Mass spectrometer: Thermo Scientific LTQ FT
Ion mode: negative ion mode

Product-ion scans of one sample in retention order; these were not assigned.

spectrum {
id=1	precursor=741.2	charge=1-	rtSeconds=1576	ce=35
peak_mz | intensity
--- | ---
271.0 | 18.6
300.0 | 100.0
301.0 | 49.1
343.0 | 19.8
475.0 | 18.9
591.1 | 37.3
592.1 | 10.5
609.0 | 96.3
610.1 | 20.0
723.1 | 10.5
}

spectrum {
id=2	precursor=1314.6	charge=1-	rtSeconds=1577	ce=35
peak_mz | intensity
--- | ---
1268.3 | 100.0
}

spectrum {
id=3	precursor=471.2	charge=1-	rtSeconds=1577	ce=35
peak_mz | intensity
--- | ---
160.9 | 31.4
220.9 | 100.0
263.2 | 14.9
306.1 | 14.7
402.8 | 15.3
411.8 | 15.2
424.3 | 33.4
424.9 | 51.2
425.8 | 13.6
426.8 | 17.6
}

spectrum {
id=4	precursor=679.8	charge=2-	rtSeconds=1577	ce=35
peak_mz | intensity
--- | ---
653.4 | 2.0
656.6 | 100.0
657.6 | 2.0
658.3 | 4.4
1268.2 | 45.3
1269.4 | 18.0
1313.9 | 13.3
1315.0 | 7.4
}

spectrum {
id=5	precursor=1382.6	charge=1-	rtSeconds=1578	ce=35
peak_mz | intensity
--- | ---
1268.3 | 6.5
1290.2 | 6.1
1334.4 | 2.0
1336.1 | 100.0
}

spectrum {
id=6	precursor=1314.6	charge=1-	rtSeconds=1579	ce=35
peak_mz | intensity
--- | ---
1268.3 | 100.0
}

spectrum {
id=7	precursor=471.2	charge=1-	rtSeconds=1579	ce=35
peak_mz | intensity
--- | ---
161.0 | 17.2
220.9 | 81.0
263.0 | 9.0
277.2 | 10.0
306.1 | 20.9
333.2 | 8.8
402.9 | 14.2
424.8 | 100.0
425.8 | 7.2
426.7 | 18.9
}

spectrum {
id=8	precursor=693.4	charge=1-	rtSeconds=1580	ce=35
peak_mz | intensity
--- | ---
365.3 | 2.5
407.2 | 5.1
529.3 | 100.0
530.2 | 31.6
531.3 | 3.6
555.2 | 3.5
571.3 | 22.0
572.3 | 6.7
583.4 | 3.2
}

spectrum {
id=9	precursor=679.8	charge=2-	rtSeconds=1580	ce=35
peak_mz | intensity
--- | ---
517.0 | 3.9
632.9 | 7.4
633.8 | 5.1
653.2 | 7.8
656.5 | 100.0
657.1 | 53.9
660.2 | 3.9
1268.3 | 52.7
1269.4 | 26.6
1313.9 | 11.8
}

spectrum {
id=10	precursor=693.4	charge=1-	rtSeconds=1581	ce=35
peak_mz | intensity
--- | ---
365.2 | 2.8
407.3 | 4.1
529.3 | 100.0
530.2 | 29.9
531.3 | 3.4
571.2 | 22.7
572.2 | 8.3
583.2 | 3.5
}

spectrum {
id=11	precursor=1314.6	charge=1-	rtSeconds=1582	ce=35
peak_mz | intensity
--- | ---
1268.3 | 100.0
}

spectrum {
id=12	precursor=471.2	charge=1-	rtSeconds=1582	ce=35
peak_mz | intensity
--- | ---
220.9 | 23.5
263.1 | 12.5
277.1 | 14.6
306.1 | 23.6
364.9 | 9.4
402.9 | 12.6
423.9 | 19.0
424.8 | 100.0
425.9 | 13.3
426.9 | 23.7
}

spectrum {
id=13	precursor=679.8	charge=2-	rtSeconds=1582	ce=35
peak_mz | intensity
--- | ---
611.1 | 8.4
632.0 | 10.4
632.8 | 11.2
634.0 | 12.5
635.2 | 13.4
653.3 | 22.5
656.7 | 100.0
658.6 | 6.9
1268.4 | 42.4
1269.5 | 19.2
}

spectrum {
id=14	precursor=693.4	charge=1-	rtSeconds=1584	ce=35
peak_mz | intensity
--- | ---
365.3 | 2.6
407.2 | 5.7
529.3 | 100.0
530.2 | 30.8
531.3 | 3.6
555.3 | 2.2
571.2 | 22.3
572.3 | 7.2
583.2 | 2.9
}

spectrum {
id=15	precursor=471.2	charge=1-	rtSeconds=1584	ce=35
peak_mz | intensity
--- | ---
189.1 | 12.7
221.0 | 23.7
277.1 | 12.7
306.1 | 25.6
333.0 | 10.8
383.2 | 12.9
402.5 | 17.4
424.7 | 100.0
425.8 | 18.8
427.0 | 23.8
}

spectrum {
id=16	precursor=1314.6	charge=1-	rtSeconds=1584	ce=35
peak_mz | intensity
--- | ---
1267.9 | 11.3
1268.5 | 100.0
}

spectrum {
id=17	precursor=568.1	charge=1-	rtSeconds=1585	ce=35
peak_mz | intensity
--- | ---
206.9 | 24.1
304.1 | 17.3
324.9 | 4.5
347.8 | 100.0
498.7 | 6.2
500.8 | 7.6
520.5 | 12.4
521.2 | 42.4
522.2 | 12.2
523.2 | 5.0
}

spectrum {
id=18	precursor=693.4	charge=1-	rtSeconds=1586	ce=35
peak_mz | intensity
--- | ---
365.3 | 2.8
407.2 | 5.3
529.3 | 100.0
530.2 | 33.6
531.3 | 4.0
571.3 | 22.2
572.4 | 5.9
583.2 | 3.6
}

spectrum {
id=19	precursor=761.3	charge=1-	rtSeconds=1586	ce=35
peak_mz | intensity
--- | ---
595.2 | 42.5
617.9 | 26.4
693.0 | 31.2
713.2 | 45.0
714.1 | 53.4
714.7 | 64.5
715.3 | 100.0
737.7 | 22.1
741.2 | 45.7
742.4 | 42.7
}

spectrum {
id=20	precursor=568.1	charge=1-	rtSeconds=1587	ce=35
peak_mz | intensity
--- | ---
207.0 | 18.5
304.0 | 17.7
347.8 | 100.0
498.8 | 4.1
500.8 | 4.1
508.8 | 3.5
520.4 | 3.4
521.1 | 73.6
522.1 | 28.6
524.0 | 3.6
}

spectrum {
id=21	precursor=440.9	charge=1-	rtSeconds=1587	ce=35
peak_mz | intensity
--- | ---
161.0 | 14.5
218.9 | 100.0
219.9 | 15.0
220.9 | 81.2
286.8 | 8.2
288.8 | 7.0
371.1 | 7.9
372.7 | 17.0
395.1 | 10.6
396.9 | 5.9
}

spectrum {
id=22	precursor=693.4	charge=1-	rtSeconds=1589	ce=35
peak_mz | intensity
--- | ---
365.2 | 2.9
407.2 | 4.5
529.2 | 100.0
530.2 | 31.1
531.3 | 4.4
571.3 | 21.6
572.3 | 7.3
583.3 | 4.0
}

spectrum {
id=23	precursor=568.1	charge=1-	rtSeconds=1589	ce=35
peak_mz | intensity
--- | ---
206.9 | 14.7
218.9 | 3.2
304.0 | 17.1
347.9 | 77.0
498.6 | 4.8
499.8 | 4.4
500.8 | 8.9
521.1 | 100.0
522.2 | 22.2
522.9 | 6.3
}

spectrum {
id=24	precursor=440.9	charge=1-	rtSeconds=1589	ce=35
peak_mz | intensity
--- | ---
161.0 | 7.4
163.0 | 7.5
218.9 | 100.0
219.9 | 16.4
220.9 | 86.2
286.9 | 10.0
289.0 | 8.0
372.7 | 22.5
394.5 | 9.7
395.2 | 14.5
}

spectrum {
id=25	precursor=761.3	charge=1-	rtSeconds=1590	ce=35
peak_mz | intensity
--- | ---
558.1 | 18.1
595.1 | 47.4
596.2 | 22.8
693.2 | 47.9
713.6 | 39.1
715.0 | 100.0
715.9 | 44.5
730.1 | 20.5
741.1 | 25.1
742.2 | 27.9
}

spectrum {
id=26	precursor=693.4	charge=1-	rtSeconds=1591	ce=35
peak_mz | intensity
--- | ---
365.2 | 2.7
407.3 | 4.8
529.3 | 100.0
530.3 | 30.0
531.3 | 4.4
555.3 | 2.1
571.3 | 20.3
572.4 | 6.6
583.3 | 3.5
675.2 | 2.1
}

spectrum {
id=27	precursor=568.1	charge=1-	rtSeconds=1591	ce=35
peak_mz | intensity
--- | ---
207.0 | 12.5
304.1 | 7.8
347.9 | 61.8
498.8 | 3.8
500.7 | 5.7
521.1 | 100.0
522.1 | 29.9
522.9 | 2.7
}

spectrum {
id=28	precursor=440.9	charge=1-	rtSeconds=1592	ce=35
peak_mz | intensity
--- | ---
160.8 | 12.2
163.0 | 8.1
218.9 | 100.0
219.9 | 10.8
220.9 | 77.6
286.8 | 10.0
288.9 | 6.9
372.8 | 12.1
395.1 | 29.5
396.1 | 8.5
}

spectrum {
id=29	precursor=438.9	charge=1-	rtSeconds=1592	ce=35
peak_mz | intensity
--- | ---
160.9 | 10.0
218.9 | 100.0
219.9 | 5.0
286.8 | 6.6
369.8 | 4.6
370.7 | 3.9
371.9 | 3.4
392.9 | 4.0
395.1 | 3.5
419.5 | 3.4
}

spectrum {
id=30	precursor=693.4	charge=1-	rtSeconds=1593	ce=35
peak_mz | intensity
--- | ---
365.2 | 2.6
407.3 | 3.9
529.2 | 100.0
530.2 | 29.0
531.3 | 3.7
555.2 | 2.7
571.3 | 18.4
572.3 | 6.8
583.3 | 2.9
675.3 | 2.8
}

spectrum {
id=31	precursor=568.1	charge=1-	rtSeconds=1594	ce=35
peak_mz | intensity
--- | ---
206.9 | 6.9
304.1 | 8.1
347.8 | 48.1
432.8 | 2.3
500.6 | 4.3
521.0 | 100.0
522.1 | 26.6
}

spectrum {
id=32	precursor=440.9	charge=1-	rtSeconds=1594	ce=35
peak_mz | intensity
--- | ---
160.9 | 12.3
162.9 | 7.3
218.8 | 100.0
219.8 | 11.7
220.8 | 83.4
286.9 | 8.7
288.9 | 6.7
372.8 | 21.9
395.0 | 45.3
396.7 | 6.5
}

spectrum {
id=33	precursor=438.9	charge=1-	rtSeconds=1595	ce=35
peak_mz | intensity
--- | ---
161.0 | 10.1
218.8 | 100.0
220.0 | 7.5
286.8 | 7.2
354.9 | 2.4
370.9 | 4.3
392.0 | 3.3
394.0 | 2.9
394.7 | 3.5
419.3 | 3.2
}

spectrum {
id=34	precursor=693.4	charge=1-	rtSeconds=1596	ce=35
peak_mz | intensity
--- | ---
365.2 | 3.4
407.3 | 5.5
529.3 | 100.0
530.3 | 30.5
531.3 | 5.4
555.4 | 5.1
571.3 | 21.9
572.3 | 9.4
583.3 | 3.3
599.2 | 4.4
}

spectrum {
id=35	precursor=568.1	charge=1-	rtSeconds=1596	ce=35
peak_mz | intensity
--- | ---
207.0 | 5.3
304.1 | 5.0
347.9 | 36.6
500.7 | 2.9
521.1 | 100.0
522.0 | 27.5
523.0 | 2.5
}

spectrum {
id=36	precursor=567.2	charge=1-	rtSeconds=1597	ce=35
peak_mz | intensity
--- | ---
207.1 | 2.1
348.0 | 9.0
403.2 | 5.9
500.0 | 2.1
521.2 | 100.0
522.2 | 3.1
}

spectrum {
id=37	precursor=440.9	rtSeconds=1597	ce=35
peak_mz | intensity
--- | ---
160.9 | 15.8
218.8 | 100.0
219.8 | 15.6
220.9 | 79.7
286.8 | 11.9
288.9 | 10.0
372.4 | 13.5
373.0 | 8.8
395.0 | 54.9
396.0 | 12.9
}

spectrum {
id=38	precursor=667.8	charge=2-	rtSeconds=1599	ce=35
peak_mz | intensity
--- | ---
621.8 | 31.1
644.7 | 100.0
}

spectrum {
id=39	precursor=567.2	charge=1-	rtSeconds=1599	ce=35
peak_mz | intensity
--- | ---
207.0 | 3.6
348.0 | 10.1
403.2 | 6.8
519.4 | 3.1
521.1 | 100.0
522.1 | 2.9
}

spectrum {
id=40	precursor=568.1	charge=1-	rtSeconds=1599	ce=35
peak_mz | intensity
--- | ---
207.0 | 5.6
304.1 | 5.1
347.8 | 29.6
500.9 | 3.4
521.1 | 100.0
522.0 | 28.6
}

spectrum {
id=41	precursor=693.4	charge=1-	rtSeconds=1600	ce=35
peak_mz | intensity
--- | ---
529.3 | 100.0
530.3 | 32.4
555.2 | 6.0
571.2 | 18.6
572.4 | 4.8
583.3 | 3.8
599.3 | 14.4
600.4 | 6.6
645.9 | 4.6
675.3 | 4.0
}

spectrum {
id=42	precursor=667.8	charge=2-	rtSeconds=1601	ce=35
peak_mz | intensity
--- | ---
262.1 | 2.1
447.1 | 2.3
598.5 | 2.9
621.0 | 2.5
621.8 | 37.1
644.5 | 100.0
645.1 | 33.7
1244.3 | 4.0
}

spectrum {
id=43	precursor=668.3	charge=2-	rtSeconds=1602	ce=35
peak_mz | intensity
--- | ---
621.6 | 18.3
622.2 | 9.5
622.9 | 3.2
644.2 | 2.8
644.8 | 100.0
}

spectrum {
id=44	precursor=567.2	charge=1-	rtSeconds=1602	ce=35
peak_mz | intensity
--- | ---
207.1 | 3.0
304.1 | 4.2
347.9 | 16.0
403.1 | 8.1
519.7 | 3.7
521.1 | 100.0
522.3 | 3.4
}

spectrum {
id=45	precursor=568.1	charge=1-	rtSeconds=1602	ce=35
peak_mz | intensity
--- | ---
206.9 | 11.7
304.1 | 5.6
347.9 | 48.5
498.6 | 3.3
500.8 | 4.1
508.7 | 2.7
521.1 | 100.0
522.1 | 27.2
523.0 | 5.3
524.3 | 3.8
}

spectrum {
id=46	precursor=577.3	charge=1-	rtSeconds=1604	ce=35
peak_mz | intensity
--- | ---
179.0 | 24.6
250.8 | 6.1
322.9 | 6.9
340.8 | 100.0
341.8 | 6.6
507.9 | 10.7
508.9 | 7.8
529.9 | 13.4
530.8 | 34.5
531.9 | 14.1
}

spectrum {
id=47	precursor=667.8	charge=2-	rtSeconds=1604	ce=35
peak_mz | intensity
--- | ---
598.8 | 2.3
621.8 | 31.2
644.6 | 100.0
}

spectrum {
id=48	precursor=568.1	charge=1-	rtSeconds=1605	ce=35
peak_mz | intensity
--- | ---
207.0 | 13.5
218.9 | 3.5
304.1 | 8.4
347.8 | 79.4
498.7 | 4.7
500.0 | 5.1
501.0 | 5.3
521.1 | 100.0
522.2 | 23.3
523.2 | 8.9
}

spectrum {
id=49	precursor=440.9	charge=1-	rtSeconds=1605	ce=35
peak_mz | intensity
--- | ---
160.9 | 12.2
162.8 | 9.2
218.9 | 100.0
219.9 | 14.6
221.0 | 92.6
277.0 | 34.1
286.9 | 6.6
372.8 | 16.1
395.1 | 26.5
396.9 | 6.2
}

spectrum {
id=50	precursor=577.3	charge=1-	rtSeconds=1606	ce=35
peak_mz | intensity
--- | ---
179.0 | 16.0
221.1 | 3.8
250.7 | 7.6
322.9 | 7.5
340.8 | 100.0
341.8 | 5.6
508.8 | 5.3
529.7 | 5.6
530.7 | 24.7
531.7 | 8.6
}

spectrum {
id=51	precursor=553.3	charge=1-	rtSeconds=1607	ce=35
peak_mz | intensity
--- | ---
220.9 | 5.7
345.2 | 100.0
346.3 | 3.5
416.5 | 13.8
483.9 | 3.5
484.9 | 9.0
505.8 | 21.6
506.8 | 68.0
507.9 | 7.4
508.8 | 3.3
}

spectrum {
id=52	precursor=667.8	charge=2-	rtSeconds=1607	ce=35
peak_mz | intensity
--- | ---
262.1 | 2.4
446.8 | 6.1
597.7 | 2.1
598.5 | 2.3
619.7 | 2.4
620.7 | 3.4
621.6 | 21.2
622.4 | 9.6
644.7 | 100.0
1244.4 | 3.3
}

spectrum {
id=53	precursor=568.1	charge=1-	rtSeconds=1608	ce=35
peak_mz | intensity
--- | ---
207.0 | 21.4
304.1 | 24.2
347.9 | 100.0
498.8 | 6.6
500.0 | 5.1
500.7 | 8.2
519.8 | 8.2
521.1 | 56.3
522.0 | 20.3
524.6 | 4.7
}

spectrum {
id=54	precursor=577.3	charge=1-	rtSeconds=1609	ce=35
peak_mz | intensity
--- | ---
179.0 | 23.4
221.0 | 4.4
250.7 | 5.4
322.9 | 6.8
340.8 | 100.0
341.9 | 5.7
508.7 | 5.2
530.1 | 8.9
530.8 | 22.5
531.8 | 6.2
}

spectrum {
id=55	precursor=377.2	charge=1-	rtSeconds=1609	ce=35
peak_mz | intensity
--- | ---
300.1 | 2.2
308.7 | 6.8
329.8 | 2.3
331.0 | 100.0
332.0 | 26.1
332.8 | 20.0
333.9 | 5.0
358.4 | 2.3
}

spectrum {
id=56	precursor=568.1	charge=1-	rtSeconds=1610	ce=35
peak_mz | intensity
--- | ---
207.1 | 20.4
218.9 | 4.6
304.1 | 12.6
347.9 | 100.0
348.9 | 5.4
498.6 | 4.5
500.8 | 11.6
520.6 | 7.5
521.4 | 29.3
522.9 | 16.3
}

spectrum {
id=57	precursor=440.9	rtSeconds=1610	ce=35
peak_mz | intensity
--- | ---
160.9 | 11.7
163.0 | 10.9
218.9 | 100.0
220.0 | 24.6
220.9 | 93.8
277.0 | 76.8
287.0 | 13.1
288.9 | 11.8
372.7 | 18.5
395.0 | 15.4
}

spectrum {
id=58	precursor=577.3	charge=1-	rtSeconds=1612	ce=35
peak_mz | intensity
--- | ---
179.0 | 16.1
221.1 | 10.0
323.0 | 7.5
340.8 | 100.0
341.9 | 8.3
508.6 | 9.9
529.0 | 4.2
530.2 | 10.6
530.9 | 32.9
532.0 | 5.7
}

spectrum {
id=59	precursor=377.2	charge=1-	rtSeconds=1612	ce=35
peak_mz | intensity
--- | ---
161.0 | 2.2
298.7 | 2.4
299.9 | 3.6
307.8 | 4.0
309.0 | 4.0
318.8 | 2.9
331.0 | 100.0
331.9 | 36.3
332.9 | 24.9
333.9 | 4.0
}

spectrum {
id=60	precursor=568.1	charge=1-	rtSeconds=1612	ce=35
peak_mz | intensity
--- | ---
207.0 | 15.2
219.0 | 6.6
304.0 | 18.5
347.9 | 100.0
500.9 | 11.8
520.4 | 8.1
521.1 | 17.2
521.9 | 12.8
523.1 | 7.4
524.2 | 6.3
}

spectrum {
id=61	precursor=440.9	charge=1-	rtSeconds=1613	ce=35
peak_mz | intensity
--- | ---
160.9 | 10.6
162.9 | 6.8
218.9 | 100.0
219.9 | 15.7
220.9 | 87.3
277.1 | 61.5
286.9 | 9.4
288.8 | 6.9
372.8 | 17.9
395.0 | 5.1
}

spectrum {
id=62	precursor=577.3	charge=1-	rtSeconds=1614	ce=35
peak_mz | intensity
--- | ---
179.0 | 14.7
221.1 | 6.5
322.8 | 7.2
340.8 | 100.0
342.0 | 6.2
507.8 | 3.8
508.8 | 5.2
530.7 | 25.5
531.7 | 10.1
532.8 | 4.0
}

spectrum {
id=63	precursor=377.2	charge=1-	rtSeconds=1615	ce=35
peak_mz | intensity
--- | ---
300.1 | 5.8
309.9 | 2.8
317.6 | 2.6
318.7 | 3.8
320.9 | 4.6
331.0 | 100.0
331.9 | 24.2
332.8 | 16.1
333.9 | 8.3
359.1 | 3.1
}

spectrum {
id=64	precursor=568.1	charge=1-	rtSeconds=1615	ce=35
peak_mz | intensity
--- | ---
207.1 | 22.2
219.0 | 6.6
304.1 | 15.4
347.9 | 100.0
499.0 | 5.7
499.8 | 5.3
500.8 | 11.1
521.1 | 18.1
522.1 | 13.9
523.0 | 7.9
}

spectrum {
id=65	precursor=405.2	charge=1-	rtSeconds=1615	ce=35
peak_mz | intensity
--- | ---
207.0 | 2.2
243.0 | 100.0
244.1 | 10.1
264.9 | 5.7
304.2 | 4.7
344.9 | 2.1
360.0 | 2.0
}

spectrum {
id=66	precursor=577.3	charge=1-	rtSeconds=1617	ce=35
peak_mz | intensity
--- | ---
179.0 | 24.3
221.0 | 7.2
250.8 | 6.8
323.1 | 5.9
340.9 | 100.0
342.0 | 9.6
508.9 | 8.7
529.9 | 5.6
530.8 | 22.6
531.9 | 6.9
}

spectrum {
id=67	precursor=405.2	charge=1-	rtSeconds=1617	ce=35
peak_mz | intensity
--- | ---
207.0 | 2.8
243.1 | 100.0
244.1 | 10.1
265.0 | 5.3
304.0 | 4.8
358.9 | 2.8
}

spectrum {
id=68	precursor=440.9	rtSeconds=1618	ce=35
peak_mz | intensity
--- | ---
161.0 | 7.3
163.0 | 7.0
218.9 | 100.0
220.0 | 22.7
221.0 | 67.8
277.0 | 87.9
286.9 | 9.6
288.9 | 5.6
372.9 | 16.1
395.0 | 9.2
}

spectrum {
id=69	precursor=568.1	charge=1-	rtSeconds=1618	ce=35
peak_mz | intensity
--- | ---
207.0 | 19.5
304.1 | 13.4
324.9 | 3.2
347.8 | 100.0
499.0 | 5.6
500.9 | 8.7
509.0 | 4.6
520.5 | 5.8
521.3 | 10.0
522.2 | 12.7
}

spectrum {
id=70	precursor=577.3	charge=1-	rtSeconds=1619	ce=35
peak_mz | intensity
--- | ---
178.9 | 18.9
221.1 | 9.9
250.7 | 5.1
323.0 | 7.3
340.8 | 100.0
341.9 | 5.5
508.7 | 4.8
529.2 | 6.5
530.8 | 24.7
531.9 | 8.9
}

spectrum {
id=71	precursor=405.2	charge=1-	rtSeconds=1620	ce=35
peak_mz | intensity
--- | ---
207.0 | 2.9
243.0 | 100.0
244.0 | 11.7
264.9 | 4.5
304.1 | 3.5
358.8 | 2.2
}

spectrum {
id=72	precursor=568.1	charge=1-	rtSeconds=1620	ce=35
peak_mz | intensity
--- | ---
207.0 | 16.6
218.9 | 4.2
304.1 | 15.6
347.9 | 100.0
497.9 | 2.8
500.8 | 9.4
519.7 | 5.5
520.8 | 14.2
521.9 | 11.7
522.8 | 9.8
}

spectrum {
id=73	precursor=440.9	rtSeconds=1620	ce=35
peak_mz | intensity
--- | ---
160.9 | 8.7
162.9 | 10.4
218.9 | 100.0
219.9 | 17.4
220.9 | 88.4
277.0 | 59.4
286.9 | 7.2
288.9 | 5.9
372.8 | 14.3
394.9 | 9.8
}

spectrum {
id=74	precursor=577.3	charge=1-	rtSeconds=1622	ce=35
peak_mz | intensity
--- | ---
179.0 | 24.9
221.0 | 11.3
323.0 | 7.5
340.9 | 100.0
507.8 | 6.1
508.8 | 11.7
509.9 | 7.3
530.2 | 12.8
530.9 | 28.1
533.0 | 6.6
}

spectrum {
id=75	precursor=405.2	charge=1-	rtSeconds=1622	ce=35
peak_mz | intensity
--- | ---
207.1 | 2.6
243.0 | 100.0
244.1 | 10.4
265.0 | 4.4
304.2 | 5.2
345.0 | 2.6
}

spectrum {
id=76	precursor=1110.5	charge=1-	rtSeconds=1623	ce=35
peak_mz | intensity
--- | ---
1064.3 | 100.0
}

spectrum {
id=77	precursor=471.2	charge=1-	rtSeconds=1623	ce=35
peak_mz | intensity
--- | ---
263.1 | 7.0
277.1 | 76.5
282.9 | 7.5
401.8 | 9.1
402.9 | 14.0
412.9 | 7.6
424.0 | 9.5
424.9 | 14.5
425.9 | 12.9
427.0 | 100.0
}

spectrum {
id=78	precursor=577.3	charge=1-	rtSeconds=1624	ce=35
peak_mz | intensity
--- | ---
179.0 | 27.7
220.9 | 11.2
306.1 | 7.0
340.8 | 100.0
341.9 | 8.9
508.7 | 8.1
530.2 | 12.4
530.9 | 18.8
531.8 | 11.0
532.8 | 11.7
}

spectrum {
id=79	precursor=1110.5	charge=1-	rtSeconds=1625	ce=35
peak_mz | intensity
--- | ---
1064.2 | 100.0
}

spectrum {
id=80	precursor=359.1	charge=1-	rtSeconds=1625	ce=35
peak_mz | intensity
--- | ---
153.1 | 10.4
196.9 | 100.0
198.1 | 6.4
289.8 | 4.2
290.9 | 7.0
}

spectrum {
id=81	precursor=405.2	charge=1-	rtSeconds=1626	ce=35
peak_mz | intensity
--- | ---
207.1 | 3.9
243.0 | 100.0
244.1 | 9.9
264.9 | 7.3
304.0 | 5.8
345.1 | 5.4
346.9 | 2.5
358.8 | 4.3
359.9 | 2.8
361.8 | 2.1
}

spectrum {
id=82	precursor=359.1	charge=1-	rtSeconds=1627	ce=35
peak_mz | intensity
--- | ---
153.0 | 11.9
197.0 | 100.0
198.1 | 5.9
289.9 | 3.9
290.9 | 6.0
}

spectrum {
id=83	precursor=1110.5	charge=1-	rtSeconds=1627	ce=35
peak_mz | intensity
--- | ---
1063.6 | 5.6
1064.4 | 100.0
}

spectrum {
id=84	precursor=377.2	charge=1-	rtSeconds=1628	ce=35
peak_mz | intensity
--- | ---
179.0 | 7.4
300.0 | 2.2
307.8 | 2.8
318.9 | 3.1
320.9 | 3.0
331.0 | 100.0
331.8 | 19.4
332.7 | 18.9
333.9 | 10.2
358.8 | 3.0
}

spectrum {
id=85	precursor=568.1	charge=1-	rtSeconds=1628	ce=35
peak_mz | intensity
--- | ---
206.9 | 16.6
219.0 | 4.1
304.0 | 13.5
347.8 | 100.0
498.7 | 4.2
499.9 | 6.4
500.9 | 9.8
521.0 | 17.7
521.8 | 6.2
523.1 | 6.0
}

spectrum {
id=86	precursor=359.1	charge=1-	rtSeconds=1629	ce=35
peak_mz | intensity
--- | ---
153.0 | 11.4
196.9 | 100.0
198.0 | 6.9
289.8 | 2.6
290.9 | 5.5
}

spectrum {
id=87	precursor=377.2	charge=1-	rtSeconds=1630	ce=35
peak_mz | intensity
--- | ---
179.0 | 9.9
300.1 | 4.0
309.2 | 3.2
318.9 | 2.7
320.9 | 2.6
330.9 | 100.0
332.0 | 29.0
332.8 | 27.6
333.9 | 7.4
358.8 | 2.7
}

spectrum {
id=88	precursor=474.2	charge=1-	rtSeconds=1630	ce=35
peak_mz | intensity
--- | ---
265.1 | 2.0
266.2 | 6.4
279.2 | 2.5
382.7 | 3.0
404.9 | 2.6
406.0 | 4.4
406.9 | 2.7
426.9 | 4.0
428.0 | 100.0
429.0 | 25.3
}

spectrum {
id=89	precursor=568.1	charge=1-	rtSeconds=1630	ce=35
peak_mz | intensity
--- | ---
206.9 | 29.0
218.9 | 5.2
304.1 | 22.4
347.8 | 100.0
498.7 | 7.0
500.2 | 5.8
500.9 | 5.3
520.5 | 5.3
521.3 | 8.0
523.0 | 9.6
}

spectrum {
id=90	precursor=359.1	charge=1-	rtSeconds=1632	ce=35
peak_mz | intensity
--- | ---
153.1 | 10.5
197.0 | 100.0
198.0 | 5.1
289.9 | 2.8
290.8 | 3.3
}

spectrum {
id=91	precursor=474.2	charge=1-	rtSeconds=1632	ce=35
peak_mz | intensity
--- | ---
266.2 | 5.8
267.2 | 2.3
404.8 | 2.3
405.9 | 2.8
406.9 | 2.1
426.8 | 4.0
428.0 | 100.0
429.1 | 20.6
}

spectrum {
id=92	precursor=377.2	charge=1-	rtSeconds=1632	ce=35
peak_mz | intensity
--- | ---
179.0 | 10.8
299.9 | 9.6
308.2 | 5.3
309.1 | 5.0
319.0 | 4.2
320.9 | 4.3
330.9 | 100.0
332.0 | 33.6
332.8 | 22.9
333.9 | 7.7
}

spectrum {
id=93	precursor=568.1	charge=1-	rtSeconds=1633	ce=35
peak_mz | intensity
--- | ---
207.0 | 19.4
304.0 | 20.7
345.2 | 4.8
347.9 | 100.0
499.5 | 4.8
500.9 | 10.7
521.0 | 17.0
521.9 | 10.3
523.3 | 7.8
549.0 | 4.3
}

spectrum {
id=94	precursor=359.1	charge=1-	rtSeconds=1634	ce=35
peak_mz | intensity
--- | ---
153.0 | 11.5
196.9 | 100.0
198.0 | 5.0
289.9 | 2.2
290.9 | 3.4
}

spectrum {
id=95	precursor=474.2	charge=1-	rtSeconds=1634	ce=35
peak_mz | intensity
--- | ---
266.2 | 5.2
382.6 | 4.2
404.9 | 2.3
405.9 | 4.0
407.0 | 2.4
426.8 | 5.7
428.0 | 100.0
429.0 | 23.9
}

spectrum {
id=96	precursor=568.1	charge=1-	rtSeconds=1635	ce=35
peak_mz | intensity
--- | ---
207.0 | 21.4
304.1 | 18.5
345.3 | 6.7
347.2 | 8.2
347.8 | 100.0
500.2 | 7.8
500.8 | 6.6
521.0 | 18.0
522.0 | 12.5
523.0 | 18.0
}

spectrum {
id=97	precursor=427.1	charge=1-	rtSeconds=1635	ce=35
peak_mz | intensity
--- | ---
219.0 | 100.0
220.0 | 9.2
261.0 | 9.4
266.2 | 6.8
289.9 | 2.3
290.8 | 2.6
359.0 | 13.1
380.2 | 4.7
380.8 | 16.7
381.8 | 4.6
}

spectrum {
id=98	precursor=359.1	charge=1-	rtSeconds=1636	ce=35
peak_mz | intensity
--- | ---
153.0 | 12.0
197.0 | 100.0
197.9 | 3.4
290.9 | 2.0
}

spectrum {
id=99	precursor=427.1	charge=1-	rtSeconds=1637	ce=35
peak_mz | intensity
--- | ---
219.0 | 100.0
220.0 | 11.6
261.0 | 7.3
266.2 | 4.7
290.9 | 3.0
320.6 | 2.8
358.9 | 14.3
360.0 | 3.5
380.7 | 17.1
381.8 | 4.6
}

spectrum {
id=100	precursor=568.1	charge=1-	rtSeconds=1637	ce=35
peak_mz | intensity
--- | ---
206.9 | 20.9
304.1 | 15.9
345.1 | 8.5
347.3 | 12.8
348.0 | 100.0
500.7 | 11.7
519.9 | 8.5
521.0 | 29.4
522.0 | 10.8
523.2 | 11.8
}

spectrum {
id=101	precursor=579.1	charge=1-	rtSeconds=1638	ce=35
peak_mz | intensity
--- | ---
197.0 | 8.7
306.1 | 4.2
340.9 | 6.7
359.0 | 100.0
360.0 | 5.9
509.8 | 4.9
531.8 | 9.8
532.9 | 13.4
533.8 | 6.3
534.7 | 4.4
}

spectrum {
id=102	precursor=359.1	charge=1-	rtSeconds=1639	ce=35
peak_mz | intensity
--- | ---
153.1 | 12.9
196.9 | 100.0
197.9 | 5.2
291.0 | 3.4
}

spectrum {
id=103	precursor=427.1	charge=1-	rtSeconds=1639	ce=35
peak_mz | intensity
--- | ---
219.0 | 100.0
220.0 | 10.7
261.0 | 8.6
266.1 | 3.2
290.9 | 2.2
358.1 | 2.2
359.1 | 13.7
360.0 | 3.6
380.6 | 21.6
381.9 | 4.2
}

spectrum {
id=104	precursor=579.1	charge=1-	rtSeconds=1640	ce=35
peak_mz | intensity
--- | ---
197.0 | 8.2
306.1 | 6.4
359.0 | 100.0
360.1 | 4.4
510.8 | 6.2
531.1 | 7.8
531.8 | 8.4
533.1 | 21.5
534.3 | 10.4
535.2 | 4.5
}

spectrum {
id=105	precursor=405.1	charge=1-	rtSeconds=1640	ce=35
peak_mz | intensity
--- | ---
207.0 | 38.6
243.1 | 100.0
244.1 | 9.3
264.9 | 37.1
304.1 | 65.8
345.1 | 38.3
346.8 | 8.9
359.0 | 27.7
360.0 | 21.5
360.9 | 11.0
}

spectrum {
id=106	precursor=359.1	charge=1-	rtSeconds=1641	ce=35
peak_mz | intensity
--- | ---
153.1 | 12.2
196.9 | 100.0
198.0 | 7.1
289.8 | 2.1
290.9 | 4.5
}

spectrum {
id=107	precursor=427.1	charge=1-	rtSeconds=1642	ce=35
peak_mz | intensity
--- | ---
219.0 | 100.0
220.1 | 7.5
260.9 | 10.5
266.2 | 2.2
291.0 | 3.8
357.1 | 2.6
358.9 | 18.9
360.0 | 3.3
380.7 | 21.7
382.0 | 4.9
}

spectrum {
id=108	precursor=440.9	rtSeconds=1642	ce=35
peak_mz | intensity
--- | ---
160.9 | 10.2
162.9 | 8.5
218.9 | 100.0
220.1 | 15.6
220.9 | 82.8
286.9 | 10.0
288.7 | 8.9
372.8 | 18.3
395.1 | 45.0
396.1 | 6.3
}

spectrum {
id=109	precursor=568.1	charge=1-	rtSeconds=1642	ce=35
peak_mz | intensity
--- | ---
207.0 | 18.6
304.1 | 12.6
345.1 | 4.7
347.8 | 100.0
348.9 | 3.7
500.6 | 12.3
508.8 | 4.3
521.0 | 27.5
522.1 | 17.2
523.2 | 4.7
}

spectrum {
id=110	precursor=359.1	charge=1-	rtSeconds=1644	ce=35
peak_mz | intensity
--- | ---
153.1 | 9.8
197.0 | 100.0
198.0 | 7.1
289.9 | 3.7
290.9 | 8.0
314.9 | 2.4
}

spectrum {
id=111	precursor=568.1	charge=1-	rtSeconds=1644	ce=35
peak_mz | intensity
--- | ---
207.0 | 19.7
304.1 | 14.6
345.1 | 6.4
347.8 | 100.0
348.9 | 6.0
500.8 | 9.5
520.5 | 5.1
521.2 | 37.7
522.0 | 12.5
523.1 | 10.3
}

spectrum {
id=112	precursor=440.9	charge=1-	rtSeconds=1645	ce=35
peak_mz | intensity
--- | ---
161.0 | 16.9
163.0 | 7.5
218.8 | 100.0
219.8 | 19.0
220.8 | 98.3
286.9 | 17.0
289.0 | 7.2
372.8 | 15.1
395.0 | 29.9
395.7 | 7.4
}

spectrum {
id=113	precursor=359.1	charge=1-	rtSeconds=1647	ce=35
peak_mz | intensity
--- | ---
153.1 | 16.0
197.0 | 100.0
198.1 | 5.9
289.9 | 10.4
290.9 | 17.6
291.9 | 2.8
301.0 | 3.7
314.1 | 4.0
315.1 | 5.6
340.9 | 2.3
}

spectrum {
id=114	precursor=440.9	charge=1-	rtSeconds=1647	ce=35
peak_mz | intensity
--- | ---
161.0 | 5.3
162.8 | 6.4
218.9 | 100.0
219.9 | 17.8
220.9 | 78.0
286.8 | 11.9
288.9 | 5.6
372.8 | 15.1
395.0 | 11.8
396.8 | 8.1
}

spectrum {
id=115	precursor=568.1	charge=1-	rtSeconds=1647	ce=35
peak_mz | intensity
--- | ---
207.0 | 14.0
304.1 | 15.2
340.2 | 5.0
347.8 | 100.0
498.8 | 4.4
500.8 | 10.9
520.5 | 5.4
521.2 | 54.4
522.2 | 11.4
523.2 | 8.0
}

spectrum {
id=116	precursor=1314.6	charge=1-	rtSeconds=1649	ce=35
peak_mz | intensity
--- | ---
1268.2 | 100.0
}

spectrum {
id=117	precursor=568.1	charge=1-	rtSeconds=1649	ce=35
peak_mz | intensity
--- | ---
207.1 | 20.8
304.1 | 11.3
345.0 | 4.6
347.8 | 100.0
498.7 | 4.7
500.7 | 10.9
508.8 | 7.1
521.1 | 53.0
522.0 | 16.1
523.0 | 6.1
}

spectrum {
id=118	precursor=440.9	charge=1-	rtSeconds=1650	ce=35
peak_mz | intensity
--- | ---
160.9 | 9.9
162.9 | 6.6
218.8 | 100.0
220.0 | 23.6
221.0 | 81.3
286.8 | 8.3
288.8 | 6.9
372.7 | 15.8
394.9 | 13.9
395.8 | 4.6
}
